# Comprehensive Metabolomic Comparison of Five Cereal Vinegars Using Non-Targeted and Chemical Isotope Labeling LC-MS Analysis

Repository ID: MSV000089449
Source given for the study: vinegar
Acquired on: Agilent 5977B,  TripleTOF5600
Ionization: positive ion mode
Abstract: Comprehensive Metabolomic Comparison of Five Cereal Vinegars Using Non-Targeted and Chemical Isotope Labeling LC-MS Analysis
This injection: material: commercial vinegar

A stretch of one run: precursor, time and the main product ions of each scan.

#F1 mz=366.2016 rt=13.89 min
above 20% of base peak | 236.1040, 253.1180, 348.2181
below 20% | 70.0677, 91.0545, 140.0331, 164.0619, 191.9742, 221.0960, 330.2071

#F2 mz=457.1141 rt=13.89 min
above 20% of base peak | 183.0554, 211.0500, 229.0600
below 20% | 155.0606, 156.0438

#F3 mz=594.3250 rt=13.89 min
above 20% of base peak | 117.0542, 268.1567, 296.1593, 323.0913, 351.0739, 367.2039, 480.2817, 559.1544
below 20% | 197.1255, 374.1785

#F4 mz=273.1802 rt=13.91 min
above 20% of base peak | 69.0723, 86.0983, 114.0907, 132.1017
below 20% | 55.0576, 93.0768, 135.0643, 152.0628, 158.9897, 215.0378

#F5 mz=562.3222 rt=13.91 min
above 20% of base peak | 263.1386
below 20% | 70.0666, 183.1142, 201.1193, 282.1712, 362.2015, 379.1827, 490.1949, 544.2315, 544.2590

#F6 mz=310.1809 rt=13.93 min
above 20% of base peak | 121.0680, 181.0606, 191.0768, 196.1174, 222.1053, 224.1096, 237.1202, 247.1177, 294.1498
below 20% | 195.0989

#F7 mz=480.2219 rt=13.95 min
above 20% of base peak | 120.0831, 152.0619, 181.0529, 189.0882, 278.1068, 281.0518, 318.1519, 417.1653, 462.1945, 462.2149

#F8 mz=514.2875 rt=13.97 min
above 20% of base peak | 86.0965, 131.0820, 219.1350, 272.1611, 355.2035, 383.1857, 383.2077, 450.1260, 496.2648, 514.2831

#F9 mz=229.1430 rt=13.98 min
above 20% of base peak | 128.0487, 155.0591, 156.0437, 183.0549, 211.0530
below 20% | 75.0271, 77.0388, 101.0373, 155.0391, 201.0690

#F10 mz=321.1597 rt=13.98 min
above 20% of base peak | 171.0911, 185.1061, 321.1566
below 20% | 141.0701, 162.0969, 173.1094, 186.1106, 201.1019, 230.1077, 275.1483

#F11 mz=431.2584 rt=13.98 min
above 20% of base peak | 144.1041, 385.1197, 396.1652, 413.2155, 431.2554
below 20% | 86.0942, 145.1102, 215.0977, 299.1081, 385.1793

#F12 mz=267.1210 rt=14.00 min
above 20% of base peak | 67.0559, 77.0355, 105.0319, 151.0742, 154.0130, 177.0518, 203.1359, 221.0982, 235.0762, 236.0759

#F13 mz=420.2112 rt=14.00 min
above 20% of base peak | 178.0794, 305.1443, 402.2046, 420.2096
below 20% | 70.0696, 249.1451, 259.1384, 277.1519, 307.1662, 374.2141

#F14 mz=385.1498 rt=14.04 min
above 20% of base peak | 167.0602, 195.0546, 211.0450, 268.1042, 385.1510
below 20% | 140.0506, 192.1248, 239.0405, 268.1206, 296.1091

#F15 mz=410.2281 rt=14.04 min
above 20% of base peak | 297.1427, 410.2265
below 20% | 96.0435, 184.0638, 199.1105, 212.0732, 244.0986, 251.1338, 253.1147, 352.1055

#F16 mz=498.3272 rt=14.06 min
above 20% of base peak | 70.0678, 86.0977, 116.0714, 187.1044, 196.0647, 270.1442, 365.2054, 408.1978, 453.2675
below 20% | 498.3304

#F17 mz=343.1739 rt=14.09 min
above 20% of base peak | 70.0672, 181.0560, 186.0949, 205.0957, 230.0273, 240.1332, 258.0989, 283.1021, 297.1065, 343.1700

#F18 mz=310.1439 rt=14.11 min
above 20% of base peak | 167.0734, 196.0742, 310.1428
below 20% | 166.0682, 168.0798, 264.1323

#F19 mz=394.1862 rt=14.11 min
above 20% of base peak | 137.0589, 163.0734, 175.0751, 235.0944
below 20% | 122.0378, 131.0501, 185.0593, 189.0902, 209.0796, 341.1341

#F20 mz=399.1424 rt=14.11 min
above 20% of base peak | 399.1463
below 20% | 169.0853, 177.0580, 235.0881, 261.1071, 281.0470, 309.0972, 327.1075, 381.1006, 381.1364

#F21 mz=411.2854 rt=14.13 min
above 20% of base peak | 297.1368, 393.1849, 393.2770
below 20% | 137.0644, 179.0419, 209.0678, 237.1080, 275.1002, 365.1796, 393.2171

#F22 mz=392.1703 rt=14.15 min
above 20% of base peak | 107.0496, 149.0221, 150.0253, 167.0706, 205.0866, 219.0722, 221.0769, 251.0943, 375.1266, 392.1655

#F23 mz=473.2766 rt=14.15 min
above 20% of base peak | 70.0681, 116.0685, 183.1509, 211.1450, 213.1219, 217.1379, 233.0887, 233.1749, 245.1263, 358.2134

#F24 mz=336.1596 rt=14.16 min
above 20% of base peak | 77.0410, 103.0563, 121.0673, 183.0641, 198.0957, 204.1395, 216.1056
below 20% | 125.0613, 290.1504, 318.1580

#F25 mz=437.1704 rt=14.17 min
above 20% of base peak | 349.0728, 378.0965, 420.1383, 437.1658
below 20% | 290.0593, 306.0520, 318.0573, 321.0707, 346.0614, 366.0960

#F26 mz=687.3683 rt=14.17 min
above 20% of base peak | 279.1311, 279.1473
below 20% | 147.0989, 310.1825, 326.1957, 381.2619, 390.1658, 589.2070, 641.2529, 670.4028

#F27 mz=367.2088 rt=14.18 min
above 20% of base peak | 143.0820, 155.0707, 160.1037, 182.0817, 208.1028, 211.0653, 237.9900, 242.1588, 349.1617, 351.1462

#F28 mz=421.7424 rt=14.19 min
above 20% of base peak | 86.0978, 110.0701, 223.1525, 228.1081, 233.1134, 301.1322, 398.1661, 398.1855
below 20% | 70.0664, 178.1337

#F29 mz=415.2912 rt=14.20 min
above 20% of base peak | 86.0987, 143.1207, 199.1781, 211.1404, 245.1879, 284.2003, 302.1989, 397.1482, 397.2166
below 20% | 239.1040

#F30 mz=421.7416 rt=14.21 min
above 20% of base peak | 70.0668, 86.1023, 110.0694, 257.1198, 278.2176, 398.1844
below 20% | 83.0579, 146.0721, 173.1244, 301.1216

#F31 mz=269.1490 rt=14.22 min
above 20% of base peak | 84.0827, 91.0531, 105.0739, 168.0833, 189.0553, 193.0767, 195.1373, 223.1221, 223.1361, 223.1563

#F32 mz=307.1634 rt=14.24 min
above 20% of base peak | 72.0832, 134.0942, 135.0959, 212.1422, 261.1243, 279.1895, 307.1592
below 20% | 73.0901, 119.0584, 211.1421

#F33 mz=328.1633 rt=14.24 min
above 20% of base peak | 140.0524, 156.0796, 158.0953, 196.0764, 241.0548, 328.1607
below 20% | 185.0676, 191.0669, 235.1206, 310.1501

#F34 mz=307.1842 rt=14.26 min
above 20% of base peak | 134.0945, 135.0986, 279.1880, 289.1992
below 20% | 72.0810, 80.0522, 119.0646, 147.0974, 163.0838, 278.1807

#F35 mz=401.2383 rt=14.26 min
above 20% of base peak | 86.0978, 128.1024, 141.1002, 166.0820, 212.0972, 254.0814, 255.0890, 355.1458, 383.1661, 401.2434

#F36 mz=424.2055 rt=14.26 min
above 20% of base peak | 152.0337, 196.0560, 325.1712
below 20% | 116.0679, 178.0445, 178.0577, 210.0580, 212.0919, 222.1171, 279.1754

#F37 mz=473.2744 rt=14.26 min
above 20% of base peak | 70.0652, 213.1246, 217.1338, 229.1553, 245.1314, 473.2714
below 20% | 86.0983, 183.1489, 211.1445, 263.1432

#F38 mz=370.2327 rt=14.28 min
above 20% of base peak | 98.0598, 126.0565, 167.0527, 211.1444, 264.0803, 352.1693
below 20% | 207.0243, 221.1045, 255.0709, 267.0989

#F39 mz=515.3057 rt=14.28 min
above 20% of base peak | 72.0867, 86.0994, 186.1246, 209.0895, 229.0984, 255.0906, 269.1950, 327.1899, 348.1104, 497.2127

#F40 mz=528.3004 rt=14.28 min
above 20% of base peak | 70.0673, 86.0980, 155.0779, 179.0363, 205.1008, 284.1349, 300.1514, 300.1665, 413.2387, 510.1620

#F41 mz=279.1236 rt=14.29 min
above 20% of base peak | 149.0230
below 20% | 65.0413, 93.0355, 120.0814, 121.0297, 201.0464

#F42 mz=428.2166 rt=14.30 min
above 20% of base peak | 235.1400, 333.1757, 428.2209
below 20% | 86.0980, 140.1055, 169.0762, 233.0866, 263.1371, 281.1520, 410.1907

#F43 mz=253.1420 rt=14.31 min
above 20% of base peak | 128.0670, 147.0801, 173.1095, 205.0758, 206.0878, 235.0924, 253.1431
below 20% | 72.9351, 159.0538, 206.0710

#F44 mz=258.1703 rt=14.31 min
above 20% of base peak | 84.0797, 85.0853, 86.0992, 128.0517, 129.0477, 146.0592, 147.0640, 158.1190, 240.1153, 258.1704

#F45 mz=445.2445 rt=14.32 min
above 20% of base peak | 86.0966, 173.1266, 201.1196, 245.1908, 445.2476
below 20% | 158.0586, 207.0374, 294.0723, 295.1163, 324.1432

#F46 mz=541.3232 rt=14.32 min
above 20% of base peak | 130.0865, 225.1570, 271.1624
below 20% | 86.0926, 169.1624, 197.1672, 313.2309, 317.1671, 478.1725, 523.2888

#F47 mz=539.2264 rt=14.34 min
above 20% of base peak | 137.0585, 539.2224
below 20% | 215.0722, 259.0987, 277.1089, 282.0536, 327.0987, 379.1472, 503.1211, 521.2252

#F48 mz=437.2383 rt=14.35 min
above 20% of base peak | 132.0770, 178.0881, 211.0620, 211.0728, 223.1067, 277.1584, 278.1559, 295.1339, 324.1508, 367.1360

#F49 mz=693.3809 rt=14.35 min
above 20% of base peak | 693.3822
below 20% | 233.1292, 261.1256, 265.1178, 344.1472, 362.1491, 362.1781, 447.2609, 475.2396, 675.3209

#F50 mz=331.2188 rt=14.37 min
above 20% of base peak | 72.0824, 98.0946, 98.9865, 138.0542, 143.1176, 144.1021, 216.1134, 285.0753, 285.1237
below 20% | 167.0447

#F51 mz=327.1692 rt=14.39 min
above 20% of base peak | 98.9855, 156.0798, 196.0708, 281.1617, 327.1643
below 20% | 77.0362, 168.0812, 169.0890, 174.9956, 178.0639

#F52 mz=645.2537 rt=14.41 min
above 20% of base peak | 189.0928, 217.0792, 247.0944, 351.1410, 383.1486, 441.1537, 473.1855, 645.2518
below 20% | 401.1581, 609.2971

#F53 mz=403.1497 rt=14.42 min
above 20% of base peak | 244.0943, 403.1488
below 20% | 72.0799, 135.0483, 167.0709, 295.0855, 303.0629, 303.1071, 385.0796, 385.0984

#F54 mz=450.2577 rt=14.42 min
above 20% of base peak | 120.0791, 144.1003, 291.1661, 404.1403
below 20% | 150.0931, 291.1833, 319.1570, 341.1010, 404.2425, 432.1464

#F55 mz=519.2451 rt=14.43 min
above 20% of base peak | 86.0975, 120.0799, 279.1673, 310.1789, 388.1568, 473.2551, 501.2455, 519.2521
below 20% | 241.0884, 360.1598

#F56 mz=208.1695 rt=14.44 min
above 20% of base peak | 122.0593, 123.0679, 138.0894, 208.1722
below 20% | 77.0393, 80.0514, 164.1061

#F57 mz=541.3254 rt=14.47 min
above 20% of base peak | 70.0648, 186.1658, 214.1642, 225.1189, 263.1199, 313.2319, 426.3015, 444.1797, 505.1677, 523.1772

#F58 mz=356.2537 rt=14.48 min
above 20% of base peak | 70.0666, 86.0991, 160.1331, 211.1398, 243.1698, 257.1840, 257.1961
below 20% | 72.0831, 310.1228, 356.2581

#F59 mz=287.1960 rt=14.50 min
above 20% of base peak | 86.0977, 128.1081
below 20% | 69.0718, 132.1036, 156.0090, 156.1018, 269.2355

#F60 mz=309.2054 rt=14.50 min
above 20% of base peak | 154.0821, 165.0849, 196.0973, 263.0870, 263.1683, 273.1796
below 20% | 81.0718, 91.0562, 96.0422, 135.1136

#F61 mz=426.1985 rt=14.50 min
above 20% of base peak | 279.1302, 426.1992
below 20% | 180.0575, 230.0811, 267.0632, 267.1162, 329.1326, 329.1489, 408.1707, 408.2833

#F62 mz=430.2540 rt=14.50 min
above 20% of base peak | 86.0959, 140.0740, 150.0562, 168.0606, 238.1230, 253.1582, 255.0856, 268.1309, 271.1296, 281.1440

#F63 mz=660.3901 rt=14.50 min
above 20% of base peak | 136.0713, 173.1311, 187.1415, 213.1276, 284.1624, 415.2470, 446.2556, 530.2823, 642.1538, 642.3791

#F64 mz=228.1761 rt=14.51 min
above 20% of base peak | 55.0578, 73.0645, 86.0981, 155.1607
below 20% | 70.0742, 85.0383, 128.1014, 152.0508, 184.0611, 184.0927

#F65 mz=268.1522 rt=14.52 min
above 20% of base peak | 166.0901, 194.0841, 196.0835, 196.0990, 215.0918, 240.1330

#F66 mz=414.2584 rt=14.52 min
above 20% of base peak | 69.0705, 86.0989, 184.1331, 212.1252, 221.0867
below 20% | 70.0683, 116.0677, 294.1232, 343.1799, 396.2019

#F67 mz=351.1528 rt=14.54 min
above 20% of base peak | 120.0799, 177.0539, 231.0999, 305.0834
below 20% | 103.0548, 107.0850, 192.0965, 243.0701, 260.1492, 351.1565

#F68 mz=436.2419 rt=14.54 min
above 20% of base peak | 224.1176, 319.1940, 347.1828, 365.2013, 436.2406
below 20% | 166.0819, 178.0851, 252.1122, 418.1590, 418.2071

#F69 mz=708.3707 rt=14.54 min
above 20% of base peak | 708.3685
below 20% | 187.1378, 217.1346, 245.1214, 401.2207, 444.2587, 472.2488, 525.2973, 543.2816, 601.2076

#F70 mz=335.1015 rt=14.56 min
above 20% of base peak | 204.0778, 230.0837, 231.0924, 242.0829, 243.0901, 258.0784, 259.0841, 271.0824, 289.0937, 317.1010

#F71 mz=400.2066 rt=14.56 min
above 20% of base peak | 144.1020, 156.0999, 382.1507
below 20% | 70.0713, 81.0344, 84.0467, 98.0986, 102.0503, 257.1873, 289.1034

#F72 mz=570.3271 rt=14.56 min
above 20% of base peak | 213.1249, 263.1404, 360.1905, 552.2686, 570.3210
below 20% | 70.0710, 245.1230, 249.0851, 357.0698, 552.1705

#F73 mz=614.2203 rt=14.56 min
above 20% of base peak | 91.0606, 201.0594, 244.1374, 256.0987, 326.1194, 357.0667, 451.1732, 552.2534, 578.2129, 596.2042

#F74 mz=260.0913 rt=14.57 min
above 20% of base peak | 77.0423, 103.0580, 107.0486, 112.0377, 214.0841, 242.0872
below 20% | 79.0565, 103.0515, 131.0508, 141.0666

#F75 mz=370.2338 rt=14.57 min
above 20% of base peak | 70.0676, 98.0619, 126.0557, 211.1413, 324.1091
below 20% | 127.0597, 227.0793, 236.1192, 239.1443, 326.2007

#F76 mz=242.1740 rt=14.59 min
above 20% of base peak | 182.1526, 242.1757
below 20% | 70.0672, 152.0749, 168.1363, 211.0101, 224.1597

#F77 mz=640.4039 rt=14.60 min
above 20% of base peak | 640.4062
below 20% | 183.1462, 211.1422, 228.1266, 271.1753, 298.1826, 337.1352, 412.2564, 430.2528, 461.1968

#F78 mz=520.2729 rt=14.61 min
above 20% of base peak | 407.1890, 520.2690
below 20% | 219.1033, 247.1079, 318.1481, 336.1524, 361.1868, 389.1798

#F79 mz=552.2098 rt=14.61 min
above 20% of base peak | 213.1230, 281.0518, 534.1918, 552.2153
below 20% | 70.0683, 253.0778, 300.1037, 337.2504, 393.1361, 534.2811

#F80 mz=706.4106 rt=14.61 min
above 20% of base peak | 541.3271, 706.4060
below 20% | 86.0991, 185.1675, 213.1630, 301.1926, 329.1863, 400.2665, 428.2545, 688.2607

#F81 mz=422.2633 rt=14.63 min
above 20% of base peak | 69.0722, 72.0791, 86.0986, 166.0857, 182.1601, 233.0576, 263.1701, 316.1114, 404.1945, 404.2310

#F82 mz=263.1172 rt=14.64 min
above 20% of base peak | 81.0351, 263.1177
below 20% | 53.0430

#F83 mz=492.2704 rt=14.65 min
above 20% of base peak | 72.0880, 132.0967, 198.0819, 212.1277, 268.0674, 281.1478, 308.0567, 474.1939, 474.2466, 492.2655

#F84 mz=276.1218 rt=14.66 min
above 20% of base peak | 141.0705, 159.0815, 186.0838, 187.0971, 230.1127
below 20% | 107.0528, 115.0508, 172.0730, 187.0756, 202.1159

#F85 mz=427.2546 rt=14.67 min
above 20% of base peak | 86.0985, 132.1003, 157.1336, 197.1294, 203.1394, 268.1626, 296.1539, 409.2577, 427.2495
below 20% | 84.0436

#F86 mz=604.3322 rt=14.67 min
above 20% of base peak | 217.1308, 378.1665, 604.3237
below 20% | 70.0645, 86.0979, 245.1264, 249.1158, 374.1693, 390.1435, 473.2378

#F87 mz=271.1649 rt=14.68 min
above 20% of base peak | 84.0460, 86.0982, 160.1317, 197.1307
below 20% | 56.0525, 84.0829, 113.0741, 129.0643, 197.1688, 225.1492

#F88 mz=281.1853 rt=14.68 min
above 20% of base peak | 70.0667, 156.1370, 281.1814
below 20% | 82.0680, 97.0648, 138.1263, 166.1220, 248.9922, 253.1943

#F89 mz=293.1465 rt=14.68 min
above 20% of base peak | 81.0399, 91.0558, 131.0844, 174.0775, 247.1014, 293.1472
below 20% | 149.0172, 151.0478, 178.0671, 275.1647

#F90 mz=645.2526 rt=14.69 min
above 20% of base peak | 383.1434, 401.1639, 441.1525, 473.1823
below 20% | 181.0493, 189.0859, 217.0870, 219.1015, 473.2131, 627.2947

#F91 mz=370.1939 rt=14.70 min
above 20% of base peak | 70.0675, 86.0966, 116.0683, 182.0791, 255.1703
below 20% | 69.0764, 144.1057, 208.0949, 281.0874, 311.1477

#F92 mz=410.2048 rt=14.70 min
above 20% of base peak | 70.0683, 120.0825, 217.1415, 221.1098, 256.1077, 263.1399, 265.1189, 284.1147, 297.1280, 311.1390

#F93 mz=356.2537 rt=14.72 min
above 20% of base peak | 70.0674, 183.1463, 211.1439, 292.1274, 315.0658, 356.2564
below 20% | 86.0967, 146.1194, 227.1757, 259.1922

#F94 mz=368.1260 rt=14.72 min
above 20% of base peak | 227.0471, 281.0891, 283.1097, 327.0943
below 20% | 125.9626, 209.1655, 223.0200, 225.0663, 301.1155, 311.0730

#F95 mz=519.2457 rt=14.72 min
above 20% of base peak | 86.0980, 120.0803, 166.0888, 227.1755, 279.1726, 281.0577, 326.1724, 354.1710, 385.1669, 501.2266

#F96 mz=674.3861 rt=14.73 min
above 20% of base peak | 217.1330, 245.1292, 430.2556, 448.2177, 515.2840, 515.3190, 543.2279, 543.2844, 656.3502, 672.2363

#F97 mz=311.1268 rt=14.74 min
above 20% of base peak | 84.9612, 221.0898, 265.1220, 311.1230
below 20% | 150.9858, 207.0306, 265.1333, 283.1294, 293.0846, 293.1728

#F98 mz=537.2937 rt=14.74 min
above 20% of base peak | 265.1231, 311.1241, 329.1360, 537.2953
below 20% | 227.1895, 267.1139, 281.0466, 282.0533, 283.1402, 406.1825

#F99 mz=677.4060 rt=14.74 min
above 20% of base peak | 677.4059
below 20% | 285.1513, 299.1713, 300.1746, 370.2429, 398.2326, 399.2509, 413.2632, 484.3277, 512.3127

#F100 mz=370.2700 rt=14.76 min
above 20% of base peak | 70.0669, 86.0988, 144.1014
below 20% | 199.1747, 199.1884, 227.1722, 285.1171, 311.1226, 311.1341, 327.1588
